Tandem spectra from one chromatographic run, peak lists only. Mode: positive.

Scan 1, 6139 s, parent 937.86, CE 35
920.80 9
863.81 14
686.50 7
685.62 13
670.20 4
666.03 4
643.50 14
642.71 8
626.68 41
625.51 83
459.21 4
458.22 5
449.20 9
435.21 13
433.50 10
432.25 16
431.11 76
418.17 31
417.09 100
415.32 5
373.18 6

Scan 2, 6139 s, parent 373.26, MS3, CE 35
342.52 100
215.42 22
188.89 29
137.00 99
121.01 93

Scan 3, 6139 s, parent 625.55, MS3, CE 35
427.00 29
414.24 31
391.08 62
373.48 100

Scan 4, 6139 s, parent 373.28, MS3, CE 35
301.30 100
120.99 81

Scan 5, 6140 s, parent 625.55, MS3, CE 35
391.35 71
372.97 42
298.90 21
176.86 100

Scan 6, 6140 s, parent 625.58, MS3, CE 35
390.90 50
373.25 100

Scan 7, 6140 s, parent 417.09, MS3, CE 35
333.36 24
260.70 20
246.87 20
242.84 8
235.36 7
232.77 18
221.06 15
216.79 17
205.00 59
181.00 34
179.22 10
165.04 100
163.01 47
135.56 22

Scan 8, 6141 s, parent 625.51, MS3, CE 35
390.91 100

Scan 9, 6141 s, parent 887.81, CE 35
680.98 14
635.84 5
634.71 5
626.54 30
625.55 56
579.81 6
530.98 10
391.20 12
374.21 16
373.25 100
363.51 9
356.31 7
355.27 8

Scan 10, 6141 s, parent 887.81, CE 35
870.28 10
791.98 6
779.51 4
758.37 11
666.30 17
645.80 5
643.18 28
635.78 10
626.42 15
625.50 100
414.17 7
391.40 33
389.15 26
375.28 14
374.18 25
373.33 83
371.75 17

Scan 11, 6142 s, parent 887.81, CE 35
872.01 18
681.46 6
679.79 9
667.14 9
646.01 8
644.76 8
636.39 22
628.43 4
627.56 6
626.64 94
625.68 56
391.12 14
390.38 6
389.74 12
375.30 23
374.16 96
373.20 100
371.37 19
355.99 4

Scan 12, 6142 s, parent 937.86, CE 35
919.46 12
901.77 10
897.12 7
863.99 20
815.68 13
713.44 11
707.68 6
685.57 45
683.34 8
669.18 12
665.96 5
658.12 4
655.63 5
642.86 11
625.43 71
607.16 8
598.81 5
458.39 4
457.48 13
449.22 10
435.27 10
433.16 4
431.19 85
425.42 4
417.27 100
401.20 4
373.31 8
319.75 5

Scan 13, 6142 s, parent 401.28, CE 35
384.25 100
298.30 58
281.32 4
255.24 7
240.35 7

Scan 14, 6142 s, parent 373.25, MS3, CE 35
315.11 100
136.92 58
120.61 71
119.13 18

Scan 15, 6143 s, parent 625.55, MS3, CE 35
549.32 31
391.96 47
373.48 100

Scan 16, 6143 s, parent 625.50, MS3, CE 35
391.17 25
373.06 48
242.47 100

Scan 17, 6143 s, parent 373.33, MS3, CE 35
137.21 58
120.65 100

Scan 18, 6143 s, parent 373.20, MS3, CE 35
275.21 68
259.02 87
169.82 100
120.97 71
119.05 22

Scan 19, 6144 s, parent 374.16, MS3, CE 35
366.73 76
231.09 59
120.85 100

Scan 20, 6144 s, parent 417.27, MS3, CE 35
333.31 31
275.06 100
249.17 12
233.15 15
219.04 11
181.02 14
165.06 57
153.04 31

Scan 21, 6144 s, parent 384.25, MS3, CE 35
366.31 7
356.18 8
350.31 31
338.35 20
327.64 7
309.30 100
304.44 4
298.27 9
297.21 4
296.18 7
291.23 17
281.27 73
255.26 63
172.99 6
164.04 7
162.00 15
143.96 6
115.96 5

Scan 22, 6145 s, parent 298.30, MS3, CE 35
281.35 33
264.36 7
252.27 100
115.98 20

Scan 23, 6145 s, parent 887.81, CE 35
872.48 5
870.25 5
789.81 5
761.35 10
680.38 4
679.55 21
647.65 7
644.43 10
642.30 8
635.52 48
633.57 8
626.67 25
625.54 68
589.42 8
555.95 5
415.15 14
391.96 17
390.64 5
389.28 7
374.33 8
373.28 100
372.10 8
371.28 33
355.39 9
279.41 5

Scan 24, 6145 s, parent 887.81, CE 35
854.66 7
777.85 8
686.96 5
680.68 14
643.55 19
636.79 11
635.88 10
627.59 12
626.50 39
625.45 100
414.18 12
390.93 20
389.22 13
374.26 18
373.32 86
371.50 12
370.63 6
317.12 5
283.44 7

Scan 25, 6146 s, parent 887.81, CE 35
681.02 5
673.25 7
644.34 7
643.48 32
638.18 22
636.54 15
627.80 15
626.54 72
625.53 31
521.43 4
415.87 15
414.83 33
406.97 6
394.24 9
393.02 23
392.15 19
391.04 6
375.34 32
374.31 100
373.37 40
372.25 17
371.39 9
328.87 10
311.20 6
283.57 8

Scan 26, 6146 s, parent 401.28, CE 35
384.20 100
309.29 5
298.28 58
255.26 8
240.23 8

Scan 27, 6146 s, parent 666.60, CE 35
662.27 5
648.90 13
648.21 100
631.62 25
630.66 33
620.61 42
617.46 29
613.96 32
608.59 20
559.66 12
530.36 11
507.19 10
505.55 7
497.46 10
473.49 17
464.46 10
419.70 27
386.67 6
371.18 7
369.52 22
355.26 9
354.54 19
353.51 15
328.52 20
327.53 50
326.31 8
319.43 15
295.09 14

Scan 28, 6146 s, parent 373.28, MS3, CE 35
287.02 100
205.89 22
121.03 13

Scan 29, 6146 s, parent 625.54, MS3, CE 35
604.02 9
390.92 24
389.12 100
372.97 90

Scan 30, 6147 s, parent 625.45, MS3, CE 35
560.51 30
456.58 82
434.62 100

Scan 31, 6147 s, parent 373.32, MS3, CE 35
346.13 100
231.00 46
121.16 77

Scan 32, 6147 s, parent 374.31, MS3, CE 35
181.45 29
121.10 100

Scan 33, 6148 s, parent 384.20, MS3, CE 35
356.33 5
350.25 32
338.26 6
309.35 100
298.41 16
291.23 12
281.33 60
255.30 85
161.99 27
144.02 14

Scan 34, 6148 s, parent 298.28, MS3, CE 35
281.39 57
264.40 13
255.28 8
252.26 100
213.36 4
115.94 7
98.99 6
98.09 8

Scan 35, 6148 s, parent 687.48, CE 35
669.55 34
668.90 10
642.54 6
617.55 5
615.60 4
603.56 5
587.44 39
578.68 7
577.55 10
575.65 5
574.62 17
573.55 57
562.49 5
561.54 26
559.62 13
548.44 7
547.51 46
474.45 5
459.44 6
391.48 89
389.44 5
375.24 14
353.31 16
336.10 7
335.29 100
319.34 11
317.40 5
264.85 4

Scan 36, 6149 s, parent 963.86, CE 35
890.02 16
643.16 16
642.50 10
625.49 100
373.19 5

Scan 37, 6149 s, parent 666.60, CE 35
649.34 25
648.49 100
635.94 6
631.46 9
625.95 33
616.63 11
615.15 50
603.80 32
581.55 14
570.44 5
567.60 11
557.55 32
556.61 6
529.25 27
498.40 16
468.10 8
436.66 15
407.18 22
358.32 12
354.42 14
328.27 46
327.33 14

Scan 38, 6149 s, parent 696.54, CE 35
678.88 5
678.15 5
647.57 6
643.50 4
629.42 100
611.51 91
593.53 8
547.44 11
529.56 46
519.55 5
515.42 8
511.47 8
489.50 22
471.31 9

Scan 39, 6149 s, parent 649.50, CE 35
633.67 9
595.79 5
594.99 28
577.59 100
369.41 34
351.34 16
311.30 6

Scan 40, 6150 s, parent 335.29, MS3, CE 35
317.46 100
251.32 18
235.45 46
209.20 25
194.94 19

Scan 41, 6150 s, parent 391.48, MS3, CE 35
335.40 100
291.48 4
262.95 5

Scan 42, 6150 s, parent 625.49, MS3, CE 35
414.16 11
391.15 41
373.26 100
371.26 6

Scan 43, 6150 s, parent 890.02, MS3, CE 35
415.90 100
373.42 22

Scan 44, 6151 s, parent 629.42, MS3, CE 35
611.62 100
610.67 16
593.71 4
555.28 4
543.58 9
537.74 7
519.57 9
515.79 5
499.64 7
453.71 5
441.73 6
383.47 22
371.47 11
365.32 4
335.43 6
279.50 5

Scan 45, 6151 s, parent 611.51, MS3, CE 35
593.44 67
575.55 12
555.67 100
537.69 39
519.58 61
515.54 8
501.53 42
497.53 9
487.55 21
455.48 8
453.59 12
413.67 11
405.08 10
403.52 9
401.54 9
393.42 12
385.31 16
381.18 17
361.51 7
339.35 9
321.22 8
309.33 15
291.23 9
253.33 13
237.15 7
199.22 12
193.19 8
187.33 12

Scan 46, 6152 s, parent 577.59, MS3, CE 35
561.53 48
559.44 6
549.68 4
507.76 11
499.81 8
465.63 5
437.72 5
407.14 7
325.32 100
309.39 11
264.33 5
205.25 5

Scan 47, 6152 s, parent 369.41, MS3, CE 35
351.69 100
341.44 42
293.39 26
269.35 12
257.27 34
239.17 16
146.93 50

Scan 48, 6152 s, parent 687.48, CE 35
670.62 8
669.57 51
668.60 15
603.46 5
601.67 6
588.39 10
587.50 81
577.52 12
575.68 5
574.29 8
573.45 44
562.44 4
561.50 41
559.52 11
548.40 4
547.47 67
392.55 5
391.36 60
390.24 5
375.44 28
354.36 5
353.27 26
337.46 4
335.30 100
333.47 9
319.38 8
318.59 5

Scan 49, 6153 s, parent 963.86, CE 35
889.99 11
665.83 5
643.24 10
642.54 10
625.49 100
373.38 13

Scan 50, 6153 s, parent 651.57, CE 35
633.29 6
595.33 31
594.43 8
577.63 100
369.22 27
351.31 6
325.26 6

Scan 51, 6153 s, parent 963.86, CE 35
890.94 15
890.01 9
644.00 12
643.15 19
642.51 7
626.57 74
625.49 100
373.33 6

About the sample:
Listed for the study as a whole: food metagenome, blank sample
MS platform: LTQ-FT (Thermo Fisher Scientific)
Sample: food: Pork hum; organism: food metagenome
Dataset: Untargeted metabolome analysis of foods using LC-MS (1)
